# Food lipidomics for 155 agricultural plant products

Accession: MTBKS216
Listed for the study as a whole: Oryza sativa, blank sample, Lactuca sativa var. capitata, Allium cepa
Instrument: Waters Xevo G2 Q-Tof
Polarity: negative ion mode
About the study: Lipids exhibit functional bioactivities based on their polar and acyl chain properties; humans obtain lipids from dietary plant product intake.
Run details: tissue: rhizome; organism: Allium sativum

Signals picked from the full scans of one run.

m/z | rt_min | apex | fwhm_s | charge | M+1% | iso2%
322.719 | 9.49 | 3.2e2 | 3 | - | - | -
344.181 | 9.49 | 1.7e2 | 2 | - | - | -
136.054 | 9.49 | 1.3e2 | 3 | - | - | -
219.848 | 9.50 | 4.0e2 | 1 | - | - | -
146.965 | 9.50 | 4.0e2 | 5 | - | - | -
119.945 | 9.50 | 2.6e2 | 1 | - | - | -
162.843 | 9.50 | 2.0e2 | 3 | - | - | -
157.929 | 9.51 | 2.0e2 | 3 | - | - | -
161.888 | 9.51 | 1.1e2 | 2 | - | - | -
106.044 | 9.51 | 1.1e2 | 2 | - | - | -
243.899 | 9.52 | 2.9e2 | 1 | - | - | -
297.867 | 9.52 | 2.2e2 | 2 | - | - | -
671.458 | 9.53 | 4.1e2 | 1 | - | - | -
182.836 | 9.53 | 1.9e2 | 2 | - | - | -
107.025 | 9.53 | 1.1e2 | 3 | - | - | -
106.042 | 9.54 | 1.6e2 | 5 | - | - | -
124.053 | 9.54 | 2.1e2 | 1 | - | - | -
142.883 | 9.55 | 3.0e2 | 2 | - | - | -
100.929 | 9.56 | 3.0e2 | 3 | - | - | -
672.473 | 9.56 | 1.7e2 | 1 | - | - | -
136.051 | 9.56 | 1.3e2 | 3 | - | - | -
195.812 | 9.56 | 4.1e2 | 1 | - | - | -
144.882 | 9.56 | 3.7e2 | 2 | - | - | -
243.896 | 9.56 | 2.8e2 | 2 | - | - | -
430.634 | 9.56 | 1.2e2 | 3 | - | - | -
195.815 | 9.57 | 3.3e2 | 1 | - | - | -
148.050 | 9.57 | 2.6e2 | 1 | - | - | -
199.806 | 9.57 | 2.5e2 | 3 | - | - | -
216.885 | 9.57 | 1.4e2 | 3 | - | - | -
695.467 | 9.58 | 2.5e2 | 5 | - | - | -
672.464 | 9.59 | 2.9e2 | 2 | - | - | -
160.891 | 9.59 | 1.2e2 | 2 | - | - | -
319.218 | 9.59 | 3.1e2 | 1 | - | - | -
696.468 | 9.59 | 1.9e2 | 3 | - | - | -
107.024 | 9.59 | 2.4e2 | 1 | - | - | -
300.216 | 9.59 | 1.0e2 | 1 | - | - | -
320.713 | 9.60 | 1.8e2 | 2 | - | - | -
182.837 | 9.60 | 1.7e2 | 1 | - | - | -
146.964 | 9.61 | 3.2e2 | 2 | - | - | -
322.713 | 9.61 | 2.6e2 | 2 | - | - | -
162.838 | 9.61 | 1.6e2 | 3 | - | - | -
123.058 | 9.63 | 1.5e2 | 2 | - | - | -
139.005 | 9.64 | 1.0e2 | 2 | - | - | -
142.884 | 9.64 | 3.5e2 | 2 | - | - | -
100.930 | 9.64 | 5.0e2 | 2 | - | - | -
318.713 | 9.64 | 2.0e2 | 2 | - | - | -
243.951 | 9.64 | 1.3e2 | 3 | - | - | -
144.880 | 9.65 | 3.5e2 | 5 | - | - | -
320.723 | 9.65 | 3.5e2 | 2 | - | - | -
144.883 | 9.65 | 3.5e2 | 2 | - | - | -
195.812 | 9.65 | 3.4e2 | 5 | - | - | -
119.945 | 9.65 | 2.6e2 | 1 | - | - | -
257.817 | 9.66 | 1.3e2 | 1 | - | - | -
106.041 | 9.66 | 2.8e2 | 1 | - | - | -
243.897 | 9.66 | 2.3e2 | 3 | - | - | -
137.009 | 9.67 | 2.7e2 | 1 | - | - | -
300.205 | 9.67 | 1.9e2 | 3 | - | - | -
130.039 | 9.67 | 1.4e2 | 3 | - | - | -
219.844 | 9.68 | 3.9e2 | 3 | - | - | -
199.805 | 9.68 | 1.3e2 | 4 | - | - | -
116.028 | 9.68 | 1.1e2 | 3 | - | - | -
146.964 | 9.69 | 3.6e2 | 4 | - | - | -
324.716 | 9.69 | 2.8e2 | 3 | - | - | -
430.630 | 9.69 | 1.9e2 | 2 | - | - | -
318.719 | 9.69 | 1.9e2 | 4 | - | - | -
179.862 | 9.69 | 1.2e2 | 1 | - | - | -
320.711 | 9.70 | 3.1e2 | 3 | - | - | -
107.023 | 9.70 | 2.0e2 | 1 | - | - | -
187.945 | 9.71 | 2.3e2 | 3 | - | - | -
106.038 | 9.71 | 1.0e2 | 3 | - | - | -
322.721 | 9.71 | 4.2e2 | 2 | - | - | -
695.469 | 9.71 | 2.9e2 | 2 | - | - | -
320.718 | 9.72 | 4.8e2 | 3 | - | - | -
672.472 | 9.72 | 2.0e2 | 4 | - | - | -
139.008 | 9.72 | 1.5e2 | 2 | - | - | -
245.901 | 9.72 | 1.5e2 | 3 | - | - | -
136.054 | 9.73 | 2.8e2 | 1 | - | - | -
219.848 | 9.73 | 4.0e2 | 2 | - | - | -
159.981 | 9.73 | 1.3e2 | 2 | - | - | -
261.888 | 9.74 | 1.5e2 | 3 | - | - | -
182.843 | 9.74 | 1.5e2 | 2 | - | - | -
129.020 | 9.74 | 1.1e2 | 2 | - | - | -
182.836 | 9.74 | 3.4e2 | 2 | - | - | -
138.021 | 9.74 | 1.8e2 | 1 | - | - | -
319.219 | 9.74 | 1.6e2 | 2 | - | - | -
142.884 | 9.76 | 3.7e2 | 2 | - | - | -
672.461 | 9.76 | 3.2e2 | 1 | - | - | -
123.055 | 9.76 | 2.0e2 | 4 | - | - | -
191.859 | 9.76 | 1.1e2 | 2 | - | - | -
696.472 | 9.76 | 1.9e2 | 2 | - | - | -
158.975 | 9.76 | 4.4e2 | 2 | - | - | -
293.175 | 9.76 | 1.5e2 | 3 | - | - | -
106.037 | 9.78 | 1.4e2 | 2 | - | - | -
695.472 | 9.78 | 3.1e2 | 3 | - | - | -
101.936 | 9.78 | 1.4e2 | 2 | - | - | -
134.036 | 9.79 | 3.2e2 | 2 | - | - | -
187.939 | 9.79 | 1.7e2 | 3 | - | - | -
485.278 | 9.80 | 1.4e2 | 2 | - | - | -
144.882 | 9.80 | 3.7e2 | 3 | - | - | -
322.713 | 9.80 | 2.4e2 | 5 | - | - | -
